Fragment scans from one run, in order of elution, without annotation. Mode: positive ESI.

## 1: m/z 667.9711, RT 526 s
184.0673[100] | 186.1189[88] | 226.9483[72] | 622.0101[84] | 665.4093[81] | 666.4426[60]

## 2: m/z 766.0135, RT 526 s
86.0932[5] | 146.9801[6] | 164.0062[7] | 184.0698[100] | 185.0748[7] | 186.0732[6] | 226.9477[8] | 623.4929[8] | 625.5112[20] | 627.5156[6] | 709.5059[7] | 762.5878[5] | 764.5027[6] | 766.0066[61]

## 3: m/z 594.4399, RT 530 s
86.0944[4] | 104.1050[28] | 105.1066[2] | 124.9971[3] | 184.0696[100] | 184.8838[2] | 185.0706[4] | 252.8720[5] | 258.1106[4] | 576.4257[5] | 592.4545[2] | 594.4387[38]

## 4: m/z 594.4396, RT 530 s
86.0946[3] | 104.1045[21] | 124.9981[4] | 184.0694[100] | 185.0733[5] | 252.8684[5] | 258.1050[4] | 411.3760[3] | 576.4306[7] | 577.4482[2] | 594.4388[31]

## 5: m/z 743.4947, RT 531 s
120.9630[5] | 164.0047[4] | 184.0695[100] | 185.0729[6] | 558.4727[4] | 601.5073[26] | 602.5112[13] | 603.5140[5] | 605.4733[4] | 605.5355[5] | 682.4632[4] | 703.4564[10] | 741.5389[6] | 743.4920[26]

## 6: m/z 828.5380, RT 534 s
86.0948[5] | 146.9785[43] | 184.0697[100] | 185.0729[5] | 305.9730[7] | 623.4922[17] | 624.4979[6] | 645.4758[80] | 646.4788[35] | 647.4840[10] | 769.4672[72] | 770.4681[37] | 771.4731[11] | 828.5368[99]

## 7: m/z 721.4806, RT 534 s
119.0830[4] | 146.9781[5] | 184.0693[100] | 185.0751[6] | 203.1756[6] | 266.2795[4] | 279.2611[5] | 361.2678[35] | 362.2708[6] | 364.2537[9] | 542.4797[9] | 583.4923[5] | 666.4688[6] | 721.4771[37]

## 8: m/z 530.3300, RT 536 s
329.2396[5] | 527.3875[14] | 528.3137[17] | 528.3889[9] | 530.3300[100]

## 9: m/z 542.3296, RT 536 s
311.2914[4] | 496.3510[8] | 539.2193[5] | 539.3187[69] | 540.3178[58] | 542.3281[100]

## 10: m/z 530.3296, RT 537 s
527.3265[6] | 527.3818[100] | 528.3160[18] | 528.3832[51] | 530.3315[81]

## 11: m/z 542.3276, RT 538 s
496.3478[6] | 539.3132[20] | 540.3156[36] | 542.3277[100]

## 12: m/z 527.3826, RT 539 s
184.0675[2] | 184.8865[1] | 252.8659[1] | 527.3821[100]

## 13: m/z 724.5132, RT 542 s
146.9790[12] | 184.0693[87] | 203.1761[15] | 266.2787[9] | 361.2675[100] | 362.2706[21] | 364.2552[16] | 542.4781[20] | 544.4962[15] | 583.4978[14] | 666.4740[21] | 667.4664[11] | 668.4868[20] | 722.7913[10]

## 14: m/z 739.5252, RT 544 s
146.9780[15] | 164.0049[7] | 184.0688[100] | 556.4604[82] | 557.4617[33] | 558.4702[10] | 599.4897[12] | 601.5073[45] | 602.5071[16] | 680.4504[92] | 681.4576[50] | 682.4596[11] | 737.4833[12] | 739.5323[67]

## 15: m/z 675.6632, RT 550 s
97.0987[5] | 111.1147[4] | 114.0889[4] | 128.1030[4] | 135.1128[4] | 142.1196[4] | 149.1294[4] | 170.1497[3] | 184.0691[22] | 303.2989[12] | 321.3083[24] | 322.3121[5] | 338.3344[100] | 339.3379[26]

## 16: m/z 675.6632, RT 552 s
97.0988[6] | 111.1147[5] | 121.0994[4] | 135.1132[6] | 142.1180[5] | 149.1288[4] | 156.1348[4] | 184.0688[100] | 185.0731[8] | 303.2975[12] | 321.3089[24] | 322.3110[7] | 338.3347[96] | 339.3373[21]

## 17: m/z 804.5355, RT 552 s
86.0947[10] | 146.9781[58] | 184.0685[49] | 599.4913[16] | 600.4950[9] | 621.4726[91] | 622.4771[39] | 623.4785[8] | 745.4620[76] | 746.4665[30] | 747.4692[9] | 801.5328[12] | 802.0331[12] | 804.5358[100]

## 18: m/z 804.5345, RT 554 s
86.0946[8] | 146.9780[57] | 184.0690[42] | 599.4919[20] | 600.4943[9] | 621.4720[89] | 622.4763[38] | 623.4800[9] | 745.4634[72] | 746.4658[35] | 747.4714[9] | 801.5303[12] | 802.0312[10] | 804.5355[100]

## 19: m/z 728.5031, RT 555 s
146.9786[87] | 184.0687[100] | 339.2827[13] | 523.4603[25] | 524.4650[11] | 542.4725[8] | 544.4571[21] | 545.4447[35] | 546.4456[13] | 585.5142[10] | 668.4490[29] | 669.4340[42] | 670.4364[23] | 728.4982[68]

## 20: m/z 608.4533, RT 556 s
86.0956[3] | 104.1043[23] | 124.9965[3] | 184.0692[100] | 185.0710[7] | 258.1015[5] | 425.3916[3] | 590.4395[5] | 591.4489[3] | 605.3882[11] | 605.7250[11] | 606.0555[5] | 606.3912[3] | 608.4531[42]

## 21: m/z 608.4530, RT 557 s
86.0947[3] | 104.1044[26] | 124.9953[2] | 184.0686[100] | 185.0724[6] | 258.1041[3] | 425.3900[4] | 590.4413[6] | 591.4478[3] | 605.3915[12] | 605.7191[8] | 606.0567[7] | 608.4520[40]

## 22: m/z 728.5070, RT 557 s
146.9783[43] | 184.0684[100] | 337.2639[6] | 339.2844[7] | 523.4615[17] | 524.4647[6] | 544.4578[22] | 545.4453[22] | 546.4458[7] | 666.4685[7] | 668.4474[22] | 669.4370[29] | 670.4380[12] | 728.5005[43]

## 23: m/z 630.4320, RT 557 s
86.0956[3] | 104.1039[30] | 146.9782[11] | 226.9439[2] | 425.3864[7] | 426.3925[4] | 571.2549[2] | 571.3609[100] | 572.3651[33] | 573.3669[7] | 605.3861[2] | 630.4329[34]

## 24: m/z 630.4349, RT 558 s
86.0952[4] | 104.1043[38] | 146.9775[13] | 226.9424[2] | 425.3892[8] | 426.3842[2] | 527.3316[2] | 571.3620[100] | 572.3653[38] | 573.3661[4] | 630.4338[36]

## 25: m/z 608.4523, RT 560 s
86.0949[4] | 104.1046[27] | 124.9959[3] | 184.0686[100] | 185.0728[6] | 258.1028[3] | 425.3876[3] | 590.4418[5] | 591.4443[2] | 605.3884[7] | 605.7247[6] | 606.0568[4] | 606.3915[2] | 608.4522[44]

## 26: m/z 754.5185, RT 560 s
86.0946[11] | 146.9780[87] | 164.9903[6] | 184.0688[100] | 185.0711[5] | 549.4737[31] | 550.4800[13] | 571.4562[43] | 572.4583[13] | 611.5237[6] | 695.4493[47] | 696.4502[18] | 697.4478[6] | 754.5187[71]

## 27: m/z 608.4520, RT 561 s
86.0948[3] | 104.1041[26] | 124.9967[3] | 184.0686[100] | 185.0723[6] | 258.1037[3] | 425.3875[3] | 590.4433[5] | 605.3904[4] | 605.7235[3] | 608.4513[36]

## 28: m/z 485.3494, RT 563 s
158.9646[5] | 482.5184[5] | 485.3510[100]

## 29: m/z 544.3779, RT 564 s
90.9732[6] | 184.8808[9] | 216.9165[6] | 252.8741[7] | 387.1982[38] | 388.2033[9] | 443.1736[6] | 443.2607[100] | 444.2672[43] | 445.2605[9] | 499.2693[6] | 499.3210[74] | 500.3259[26] | 501.3359[8]

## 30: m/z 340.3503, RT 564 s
88.0736[12] | 184.0705[2] | 262.2494[2] | 338.3329[4] | 340.3499[100]

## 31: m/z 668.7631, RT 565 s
119.0818[8] | 158.9604[11] | 184.0694[6] | 226.9442[18] | 311.2847[6] | 665.4292[5] | 668.7615[100]

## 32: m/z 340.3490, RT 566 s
88.0469[2] | 88.0739[11] | 270.3119[2] | 338.3331[2] | 340.3495[100]

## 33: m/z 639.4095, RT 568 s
184.0730[5] | 226.9458[9] | 639.4098[100]

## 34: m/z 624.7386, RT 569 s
477.9796[5] | 539.9934[10] | 558.0019[3] | 622.0144[100] | 623.0174[16] | 624.7357[18]

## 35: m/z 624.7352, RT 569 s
226.9446[3] | 393.9590[3] | 413.9647[3] | 475.9867[3] | 477.9792[5] | 539.9941[11] | 558.0042[3] | 622.0137[100] | 623.0206[16] | 624.7345[17]

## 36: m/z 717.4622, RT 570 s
184.0687[100] | 185.0679[4] | 226.9492[8] | 540.4496[4] | 575.4875[5] | 717.4578[44]

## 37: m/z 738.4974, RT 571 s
133.0982[9] | 145.0975[8] | 146.9767[15] | 184.0683[100] | 185.0743[16] | 186.0714[9] | 226.9448[12] | 261.2153[8] | 361.2641[24] | 595.4556[9] | 597.4733[85] | 598.4773[43] | 599.4808[16] | 601.5045[9]

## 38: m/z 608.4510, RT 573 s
86.0941[4] | 104.1044[23] | 124.9977[3] | 184.0682[100] | 185.0714[5] | 200.9460[3] | 258.1053[2] | 282.2697[4] | 299.2896[2] | 310.2965[2] | 425.3915[5] | 590.4399[6] | 608.4523[41]

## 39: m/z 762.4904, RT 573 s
164.0047[2] | 184.0686[100] | 185.0721[10] | 226.9458[2] | 621.4757[25] | 622.4750[11] | 623.4828[4] | 759.5616[4] | 760.5643[4]

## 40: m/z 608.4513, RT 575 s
86.0951[3] | 104.1038[27] | 124.9956[3] | 184.0682[100] | 185.0712[6] | 200.9480[3] | 258.0999[3] | 282.2715[5] | 299.2985[4] | 310.3043[9] | 425.3853[3] | 565.5555[3] | 590.4404[4] | 608.4494[36]

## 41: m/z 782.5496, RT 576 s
86.0945[2] | 146.9772[15] | 184.0681[100] | 185.0715[5] | 575.4911[5] | 576.4983[2] | 597.4705[9] | 598.4758[4] | 721.4590[10] | 722.4649[5] | 780.5311[15] | 782.5463[11]

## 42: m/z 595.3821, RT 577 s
90.9759[9] | 158.9603[14] | 184.8811[12] | 226.9452[17] | 252.8723[16] | 255.9333[7] | 320.8529[13] | 595.3846[100]

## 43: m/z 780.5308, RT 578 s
86.0944[4] | 124.9964[2] | 146.9774[31] | 184.0681[100] | 185.0708[5] | 575.4865[10] | 576.4924[3] | 597.4689[17] | 598.4751[6] | 599.4804[2] | 721.4595[17] | 722.4603[7] | 723.4650[3] | 780.5325[28]

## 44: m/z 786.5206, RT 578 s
124.9952[2] | 146.9775[3] | 184.0680[100] | 185.0704[9] | 647.4894[7] | 648.4890[3] | 783.5494[5] | 784.5594[3] | 786.5228[21]

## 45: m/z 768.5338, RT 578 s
146.9787[10] | 184.0678[100] | 185.0674[7] | 226.9468[23] | 341.2943[20] | 342.3039[5] | 362.9164[7] | 395.3096[6] | 627.5197[68] | 628.5234[35] | 629.5259[8] | 766.1542[11] | 766.4875[24] | 766.8273[15]

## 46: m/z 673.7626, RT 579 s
184.0686[28] | 226.9423[6] | 265.9579[6] | 585.5207[6] | 671.4102[18] | 671.5054[6] | 673.7654[100]

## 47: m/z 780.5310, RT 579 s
86.0942[7] | 146.9777[67] | 164.9877[4] | 184.0680[100] | 185.0710[6] | 575.4870[21] | 576.4906[9] | 597.4698[43] | 598.4729[16] | 599.4742[5] | 721.4606[47] | 722.4613[22] | 723.4645[6] | 780.5322[67]

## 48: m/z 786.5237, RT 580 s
146.9772[5] | 184.0680[100] | 185.0706[8] | 647.4897[24] | 648.4906[11] | 649.4984[4] | 783.5486[5] | 784.5590[3] | 786.5182[10]

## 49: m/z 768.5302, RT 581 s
146.9775[12] | 184.0675[94] | 185.0721[8] | 203.1725[8] | 226.9448[17] | 341.2951[37] | 342.2977[7] | 627.5162[100] | 628.5195[59] | 629.5250[15] | 721.4578[8] | 766.1538[7] | 766.4982[13] | 766.8272[10]

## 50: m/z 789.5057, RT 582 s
146.9773[5] | 164.0025[6] | 184.0679[100] | 185.0726[6] | 605.5344[4] | 627.5165[5] | 647.4871[42] | 648.4890[19] | 649.4928[12] | 650.4986[5] | 747.4705[4] | 786.5195[8] | 787.0232[9] | 787.5214[4]

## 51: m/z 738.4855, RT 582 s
105.0659[5] | 119.0805[5] | 133.0959[5] | 184.0681[27] | 203.1729[7] | 226.9429[8] | 237.2141[7] | 311.2491[35] | 312.2476[7] | 330.2668[5] | 597.4719[100] | 598.4732[48] | 599.4739[12] | 736.8052[30]

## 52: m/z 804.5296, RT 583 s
86.0948[4] | 146.9768[28] | 184.0672[100] | 185.0694[5] | 226.9459[5] | 599.4870[4] | 621.4664[25] | 622.4666[8] | 623.4768[7] | 738.5275[7] | 745.4575[18] | 746.4612[10] | 747.4670[7] | 804.5282[28]

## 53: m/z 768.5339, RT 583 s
146.9770[15] | 184.0671[85] | 185.0706[6] | 203.1733[10] | 226.9446[12] | 330.2710[9] | 341.2946[35] | 627.5163[100] | 628.5183[44] | 629.5301[8] | 721.4557[6] | 758.5566[6] | 766.1464[6] | 766.5312[6]

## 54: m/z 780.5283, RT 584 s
86.0943[12] | 146.9768[100] | 164.9866[7] | 184.0672[69] | 465.2250[4] | 575.4869[32] | 576.4899[14] | 597.4681[62] | 598.4712[29] | 599.4763[6] | 721.4570[60] | 722.4589[29] | 723.4625[8] | 780.5289[97]

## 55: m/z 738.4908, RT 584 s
135.1106[5] | 184.0678[21] | 203.1736[7] | 237.2147[6] | 238.2199[5] | 311.2480[34] | 312.2504[5] | 330.2646[6] | 361.2635[5] | 597.3959[5] | 597.4716[100] | 598.4725[44] | 599.4781[11] | 736.8005[17]

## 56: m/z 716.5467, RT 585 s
184.0670[15] | 252.2594[25] | 264.2605[100] | 265.2631[17] | 272.2520[4] | 282.2707[13] | 506.4798[9] | 518.4782[29] | 519.4799[10] | 520.4898[7] | 536.4926[17] | 537.4926[8] | 692.7733[4] | 698.5369[10]

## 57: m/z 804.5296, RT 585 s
146.9765[36] | 184.0676[100] | 185.0699[7] | 599.4869[7] | 621.4689[27] | 622.4689[12] | 623.4810[10] | 738.5325[14] | 739.5294[6] | 745.4561[16] | 746.4630[7] | 747.4684[10] | 800.8400[5] | 804.5298[31]

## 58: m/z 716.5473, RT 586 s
184.0672[20] | 252.2617[19] | 264.2605[100] | 265.2619[20] | 282.2696[16] | 506.4772[7] | 518.4790[43] | 519.4827[10] | 520.4903[10] | 536.4901[13] | 537.4889[7] | 577.4993[7] | 693.1099[6] | 698.5453[9]

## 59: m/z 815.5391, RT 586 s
146.9747[4] | 184.0672[63] | 185.0710[4] | 207.9928[4] | 528.2244[2] | 627.5123[4] | 628.5081[2] | 673.4926[2] | 721.4535[3] | 755.4730[3] | 780.5339[5] | 812.4982[8] | 813.4920[5] | 815.5395[100]

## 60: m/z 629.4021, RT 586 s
104.1042[11] | 105.1072[4] | 146.9758[7] | 158.9595[5] | 218.9138[5] | 226.9422[12] | 425.3890[5] | 571.3549[41] | 572.3647[17] | 627.4351[4] | 629.4006[100]

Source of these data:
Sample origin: Mus musculus
Mass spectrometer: impact
Study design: Untargeted metabolomics of mouse reproductive tract tissue after vaginal colonization with GBS, Candida or Trichomonas. Tissues sampled are vagina, cervix and uterus at different days post colonization.
Preparation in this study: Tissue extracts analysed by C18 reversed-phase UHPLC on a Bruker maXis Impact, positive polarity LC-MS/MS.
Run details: material: vagina; method: C18 RP-UHPLC positive maXis Impact
